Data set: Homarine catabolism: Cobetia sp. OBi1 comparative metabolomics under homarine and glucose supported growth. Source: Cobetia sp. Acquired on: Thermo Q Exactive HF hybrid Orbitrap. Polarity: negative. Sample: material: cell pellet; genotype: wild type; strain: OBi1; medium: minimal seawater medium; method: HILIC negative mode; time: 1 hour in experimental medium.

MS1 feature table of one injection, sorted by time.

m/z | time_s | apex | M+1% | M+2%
181.958 | 1158 | 2.8e4 | - | -
61.115 | 1159 | 1.3e5 | - | -
154.959 | 1159 | 2.8e4 | - | -
219.175 | 1159 | 2.7e4 | - | -
61.036 | 1160 | 5.5e4 | - | -
143.070 | 1160 | 3.3e4 | - | -
61.005 | 1160 | 3.2e4 | - | -
142.962 | 1160 | 3.2e4 | - | -
212.018 | 1161 | 5.5e4 | - | -
147.030 | 1161 | 3.0e4 | - | -
195.051 | 1162 | 2.6e4 | - | -
61.998 | 1165 | 8.6e4 | - | -
258.081 | 1166 | 2.9e4 | - | -
227.057 | 1166 | 2.8e4 | - | -
61.027 | 1168 | 5.1e4 | - | -
162.030 | 1169 | 2.7e4 | - | -
227.106 | 1170 | 3.5e4 | - | -
136.948 | 1172 | 3.2e4 | - | -
200.057 | 1172 | 2.8e4 | - | -
158.072 | 1172 | 2.7e4 | - | -
61.017 | 1173 | 1.1e5 | - | -
225.089 | 1174 | 3.2e4 | - | -
94.037 | 1175 | 3.5e4 | - | -
177.041 | 1175 | 3.0e4 | - | -
146.965 | 1175 | 2.7e4 | - | -
149.035 | 1176 | 2.9e4 | - | -
149.054 | 1176 | 2.7e4 | - | -
122.035 | 1177 | 2.4e5 | - | -
137.035 | 1177 | 1.3e5 | - | -
78.972 | 1177 | 2.7e4 | - | -
145.013 | 1178 | 2.7e4 | - | -
219.175 | 1179 | 2.8e4 | - | -
107.933 | 1180 | 7.7e4 | - | -
133.040 | 1180 | 7.6e4 | - | -
188.057 | 1180 | 4.5e4 | - | -
135.019 | 1180 | 3.6e4 | - | -
210.078 | 1180 | 3.6e4 | - | -
147.030 | 1180 | 3.3e4 | - | -
169.051 | 1180 | 2.8e4 | - | -
196.062 | 1180 | 2.8e4 | - | -
